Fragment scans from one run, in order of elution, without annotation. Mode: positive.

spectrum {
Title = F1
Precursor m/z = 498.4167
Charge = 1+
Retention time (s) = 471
#M/Z|RelativeIntensity [%]
137.0085|3
153.0035|17
155.0191|17
171.0141|100
194.0303|5
221.1024|7
223.1182|15
239.1131|36
391.3060|21
475.4002|32
}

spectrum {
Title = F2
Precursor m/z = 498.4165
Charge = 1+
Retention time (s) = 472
#M/Z|RelativeIntensity [%]
137.0086|3
153.0035|17
155.0192|18
171.0141|100
194.0302|5
221.1025|7
223.1181|15
239.1131|36
391.3059|20
475.4002|31
}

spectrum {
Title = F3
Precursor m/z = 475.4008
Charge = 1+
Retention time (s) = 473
#M/Z|RelativeIntensity [%]
137.0091|5
153.0036|18
155.0192|17
171.0140|100
177.0887|8
207.0993|7
223.1173|18
239.1133|46
391.3066|23
475.4003|50
}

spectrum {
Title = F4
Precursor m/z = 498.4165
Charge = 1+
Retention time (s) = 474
#M/Z|RelativeIntensity [%]
137.0084|3
153.0034|19
155.0191|18
171.0141|100
194.0301|5
221.1024|7
223.1182|15
239.1130|37
391.3059|21
475.4001|33
}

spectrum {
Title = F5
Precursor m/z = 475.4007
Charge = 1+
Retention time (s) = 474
#M/Z|RelativeIntensity [%]
153.0039|16
155.0192|15
171.0141|100
177.0887|15
207.0993|20
223.1175|18
239.1132|46
281.1353|7
391.3060|25
475.4012|50
}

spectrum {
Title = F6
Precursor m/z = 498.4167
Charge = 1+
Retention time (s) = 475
#M/Z|RelativeIntensity [%]
153.0034|16
155.0192|16
171.0141|100
194.0302|5
221.1026|7
223.1181|15
239.1130|37
391.3059|21
407.3011|3
475.4001|32
}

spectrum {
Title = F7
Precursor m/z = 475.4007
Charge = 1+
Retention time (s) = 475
#M/Z|RelativeIntensity [%]
153.0040|16
155.0192|13
171.0140|100
177.0883|24
207.0990|26
223.1172|14
239.1130|47
253.1413|9
391.3058|25
475.4010|55
}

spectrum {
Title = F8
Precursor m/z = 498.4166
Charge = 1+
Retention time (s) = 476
#M/Z|RelativeIntensity [%]
137.0084|3
153.0035|18
155.0191|17
171.0141|100
194.0301|5
221.1024|6
223.1182|14
239.1130|36
391.3059|20
475.4000|31
}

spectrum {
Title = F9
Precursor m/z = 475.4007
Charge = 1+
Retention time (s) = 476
#M/Z|RelativeIntensity [%]
153.0033|17
155.0189|20
171.0141|100
194.0309|7
221.1027|7
223.1177|15
239.1130|37
391.3061|21
457.3905|5
475.4011|57
}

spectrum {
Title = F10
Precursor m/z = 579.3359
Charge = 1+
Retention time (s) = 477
#M/Z|RelativeIntensity [%]
117.0550|19
147.0653|12
177.0885|89
207.0990|100
223.1299|7
253.1408|32
283.1516|23
329.1933|9
385.1817|12
449.2332|11
}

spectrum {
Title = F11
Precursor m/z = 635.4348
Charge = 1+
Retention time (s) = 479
#M/Z|RelativeIntensity [%]
163.0728|21
177.0551|29
177.0885|100
179.1040|29
193.1199|32
207.0992|42
209.1144|10
223.1304|82
239.1255|18
253.1409|39
}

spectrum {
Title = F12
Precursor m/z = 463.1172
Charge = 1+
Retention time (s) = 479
#M/Z|RelativeIntensity [%]
349.0219|23
357.9984|12
381.0629|8
398.0299|7
399.0741|24
413.0533|100
417.0845|75
422.0902|54
440.1006|57
463.1167|10
}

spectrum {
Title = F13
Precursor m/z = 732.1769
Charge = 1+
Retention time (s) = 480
#M/Z|RelativeIntensity [%]
173.1327|12
241.0471|18
278.0547|15
335.9668|28
345.1100|63
357.9874|25
408.0395|100
426.0505|15
449.0663|10
732.1749|19
}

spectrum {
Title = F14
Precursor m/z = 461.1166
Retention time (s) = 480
#M/Z|RelativeIntensity [%]
341.0112|4
359.0211|3
379.0618|4
397.0737|23
411.0527|23
415.0843|23
420.0894|100
438.1005|7
461.1163|10
}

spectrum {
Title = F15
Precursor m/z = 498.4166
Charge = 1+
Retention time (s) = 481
#M/Z|RelativeIntensity [%]
153.0034|16
155.0190|18
171.0139|100
194.0301|5
221.1023|7
223.1181|15
239.1129|34
391.3056|21
407.3012|3
475.3998|31
}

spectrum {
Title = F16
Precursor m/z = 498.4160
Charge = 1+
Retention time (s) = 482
#M/Z|RelativeIntensity [%]
137.0084|3
153.0034|18
155.0191|17
171.0140|100
194.0299|5
221.1023|7
223.1180|15
239.1129|37
391.3056|20
475.3997|33
}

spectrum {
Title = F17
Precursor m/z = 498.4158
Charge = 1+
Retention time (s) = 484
#M/Z|RelativeIntensity [%]
137.0085|3
153.0034|17
155.0190|18
171.0140|100
194.0301|5
221.1022|6
223.1180|14
239.1129|34
391.3057|21
475.3998|32
}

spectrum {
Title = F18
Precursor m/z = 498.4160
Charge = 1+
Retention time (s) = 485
#M/Z|RelativeIntensity [%]
137.0087|3
153.0034|18
155.0191|18
171.0140|100
194.0301|5
221.1021|7
223.1180|14
239.1129|36
391.3057|20
475.3998|32
}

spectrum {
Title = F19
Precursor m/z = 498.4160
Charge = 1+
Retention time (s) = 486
#M/Z|RelativeIntensity [%]
153.0034|18
155.0191|18
171.0140|100
194.0301|5
221.1024|7
223.1181|15
239.1130|36
391.3059|20
407.3012|3
475.4000|34
}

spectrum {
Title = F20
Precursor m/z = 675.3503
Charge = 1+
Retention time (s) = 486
#M/Z|RelativeIntensity [%]
135.0806|19
136.0838|4
173.0967|4
191.1061|6
192.1101|3
223.1333|5
325.1796|3
326.1833|2
508.2768|2
675.3504|100
}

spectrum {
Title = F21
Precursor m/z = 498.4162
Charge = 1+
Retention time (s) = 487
#M/Z|RelativeIntensity [%]
137.0086|3
153.0035|18
155.0191|17
171.0141|100
194.0302|4
221.1024|7
223.1182|14
239.1131|36
391.3059|20
475.4001|31
}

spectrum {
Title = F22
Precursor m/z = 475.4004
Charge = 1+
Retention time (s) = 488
#M/Z|RelativeIntensity [%]
153.0036|19
155.0193|18
171.0141|100
194.0304|6
223.1187|14
239.1127|42
391.3056|22
425.0316|7
434.0673|12
475.4005|54
}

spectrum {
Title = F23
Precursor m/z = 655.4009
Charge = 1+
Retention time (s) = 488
#M/Z|RelativeIntensity [%]
171.0140|2
177.0872|1
207.0990|2
329.1900|1
477.2817|2
509.3064|6
522.1306|3
595.1749|10
595.3792|52
655.3969|100
}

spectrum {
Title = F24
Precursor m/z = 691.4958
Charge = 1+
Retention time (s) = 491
#M/Z|RelativeIntensity [%]
131.1069|5
177.0884|100
193.1198|67
207.0991|29
223.1303|89
239.1616|4
253.1408|31
265.1772|5
269.1719|16
295.1879|18
}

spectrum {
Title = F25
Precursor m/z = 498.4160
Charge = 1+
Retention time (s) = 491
#M/Z|RelativeIntensity [%]
137.0084|3
153.0035|17
155.0191|18
171.0141|100
194.0300|5
221.1025|7
223.1182|14
239.1131|37
391.3059|21
475.4001|33
}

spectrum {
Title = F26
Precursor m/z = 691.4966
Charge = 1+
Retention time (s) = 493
#M/Z|RelativeIntensity [%]
131.1069|5
177.0884|100
193.1199|65
207.0990|28
223.1303|81
253.1409|22
265.1771|5
269.1721|10
295.1880|18
341.2293|5
}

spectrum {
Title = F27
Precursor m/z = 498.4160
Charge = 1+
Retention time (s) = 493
#M/Z|RelativeIntensity [%]
137.0085|3
153.0035|17
155.0191|18
171.0141|100
194.0300|5
221.1024|7
223.1181|14
239.1130|36
391.3059|20
475.4001|33
}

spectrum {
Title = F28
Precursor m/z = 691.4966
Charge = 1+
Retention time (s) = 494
#M/Z|RelativeIntensity [%]
131.1067|4
177.0885|100
193.1198|67
207.0991|28
223.1303|80
239.1616|4
253.1408|18
265.1776|4
269.1719|8
295.1879|19
}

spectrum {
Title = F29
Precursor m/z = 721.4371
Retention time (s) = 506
#M/Z|RelativeIntensity [%]
313.2737|4
317.1788|12
321.0492|2
335.1901|3
335.2570|2
338.1668|9
349.1591|44
349.6606|8
477.2794|100
477.7810|28
}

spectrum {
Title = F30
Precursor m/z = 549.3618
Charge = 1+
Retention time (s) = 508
#M/Z|RelativeIntensity [%]
163.0728|33
177.0884|100
179.1043|10
207.0992|95
223.1303|43
239.1249|24
253.1409|78
269.1365|13
283.1519|11
315.1783|13
}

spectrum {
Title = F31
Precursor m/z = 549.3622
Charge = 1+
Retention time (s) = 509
#M/Z|RelativeIntensity [%]
163.0728|34
177.0885|100
179.1038|10
207.0991|97
223.1305|51
239.1249|27
253.1410|93
269.1346|18
283.1514|11
315.1769|10
}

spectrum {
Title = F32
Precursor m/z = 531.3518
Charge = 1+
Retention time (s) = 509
#M/Z|RelativeIntensity [%]
59.0500|5
131.1068|4
177.0885|100
193.1199|24
207.0990|40
223.1304|47
253.1408|38
299.1821|4
333.8430|3
}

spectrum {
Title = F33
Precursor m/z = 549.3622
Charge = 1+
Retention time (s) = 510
#M/Z|RelativeIntensity [%]
163.0729|36
177.0885|96
207.0991|100
209.1149|13
223.1303|60
239.1247|28
253.1409|88
269.1366|17
283.1520|13
315.1772|14
}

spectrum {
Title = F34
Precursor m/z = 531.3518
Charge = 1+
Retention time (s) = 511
#M/Z|RelativeIntensity [%]
59.0499|4
131.1070|3
177.0885|100
193.1197|24
207.0991|40
223.1302|46
253.1409|32
299.1821|2
}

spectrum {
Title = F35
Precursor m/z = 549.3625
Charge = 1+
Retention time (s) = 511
#M/Z|RelativeIntensity [%]
163.0729|24
177.0885|91
207.0991|100
209.1140|10
223.1301|45
239.1253|23
253.1409|84
269.1363|18
315.1775|17
333.8459|10
}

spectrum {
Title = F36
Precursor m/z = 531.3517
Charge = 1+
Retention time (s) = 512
#M/Z|RelativeIntensity [%]
59.0500|4
131.1069|6
177.0885|100
193.1199|26
207.0991|42
223.1304|52
253.1407|34
283.1515|2
333.8063|3
333.8465|5
}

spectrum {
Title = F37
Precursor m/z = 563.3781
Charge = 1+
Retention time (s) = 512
#M/Z|RelativeIntensity [%]
131.1071|4
177.0885|99
193.1198|10
207.0991|100
223.1303|53
253.1408|77
283.1518|25
299.1836|5
329.1933|22
369.2240|6
}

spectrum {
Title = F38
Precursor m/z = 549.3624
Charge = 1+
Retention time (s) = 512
#M/Z|RelativeIntensity [%]
163.0725|32
177.0885|94
179.1042|13
207.0990|100
223.1300|47
239.1253|25
253.1410|75
269.1362|15
315.1784|13
333.8520|15
}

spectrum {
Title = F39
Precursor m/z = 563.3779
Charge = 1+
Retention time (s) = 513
#M/Z|RelativeIntensity [%]
131.1071|4
177.0884|97
193.1197|12
207.0990|100
223.1302|52
253.1407|71
283.1513|25
299.1819|6
329.1936|22
369.2253|5
}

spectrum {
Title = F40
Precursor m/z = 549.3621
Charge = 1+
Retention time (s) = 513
#M/Z|RelativeIntensity [%]
163.0729|34
177.0886|95
179.1048|12
207.0991|100
223.1306|45
239.1251|25
253.1407|70
269.1363|18
283.1525|16
333.8514|16
}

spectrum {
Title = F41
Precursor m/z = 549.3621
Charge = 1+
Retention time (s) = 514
#M/Z|RelativeIntensity [%]
163.0731|35
177.0884|100
179.1037|12
207.0990|97
223.1304|37
239.1245|24
253.1410|77
269.1359|17
283.1512|15
333.8487|17
}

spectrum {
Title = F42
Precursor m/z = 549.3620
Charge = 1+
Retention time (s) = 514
#M/Z|RelativeIntensity [%]
163.0729|31
177.0885|92
207.0991|100
223.1308|48
239.1256|29
253.1409|77
269.1354|16
283.1515|12
315.1792|17
333.8157|16
}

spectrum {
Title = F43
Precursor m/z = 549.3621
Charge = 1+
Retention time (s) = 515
#M/Z|RelativeIntensity [%]
163.0728|34
177.0884|96
207.0991|100
223.1304|57
239.1237|28
253.1407|83
269.1368|14
283.1524|16
315.1775|17
333.8285|24
}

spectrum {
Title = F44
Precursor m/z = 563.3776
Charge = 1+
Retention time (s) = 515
#M/Z|RelativeIntensity [%]
177.0884|92
178.0924|38
207.0992|100
208.1026|42
223.1303|49
224.1323|23
253.1410|68
254.1439|35
283.1512|18
333.8361|27
}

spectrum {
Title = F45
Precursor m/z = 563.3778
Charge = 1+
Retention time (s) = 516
#M/Z|RelativeIntensity [%]
177.0886|100
193.1196|11
207.0991|95
223.1303|50
253.1409|70
283.1516|23
299.1830|6
329.1942|21
333.8283|6
369.2253|5
}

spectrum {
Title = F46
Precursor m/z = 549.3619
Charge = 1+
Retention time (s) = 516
#M/Z|RelativeIntensity [%]
163.0726|29
177.0887|87
193.1204|13
207.0992|100
223.1305|44
239.1248|17
253.1406|84
269.1356|17
283.1521|14
333.8453|19
}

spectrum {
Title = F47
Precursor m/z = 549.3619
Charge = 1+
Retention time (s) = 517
#M/Z|RelativeIntensity [%]
163.0729|27
177.0885|100
207.0990|100
209.1147|13
223.1297|47
239.1248|14
253.1411|88
283.1522|15
315.1787|11
333.8417|30
}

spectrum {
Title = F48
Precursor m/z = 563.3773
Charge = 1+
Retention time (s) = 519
#M/Z|RelativeIntensity [%]
177.0884|100
193.1200|12
207.0991|92
223.1303|50
253.1408|63
283.1516|28
299.1825|6
329.1923|21
333.8451|9
369.2256|5
}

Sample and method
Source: Glycyrrhiza glabra
MS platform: Orbitrap Fusion
Study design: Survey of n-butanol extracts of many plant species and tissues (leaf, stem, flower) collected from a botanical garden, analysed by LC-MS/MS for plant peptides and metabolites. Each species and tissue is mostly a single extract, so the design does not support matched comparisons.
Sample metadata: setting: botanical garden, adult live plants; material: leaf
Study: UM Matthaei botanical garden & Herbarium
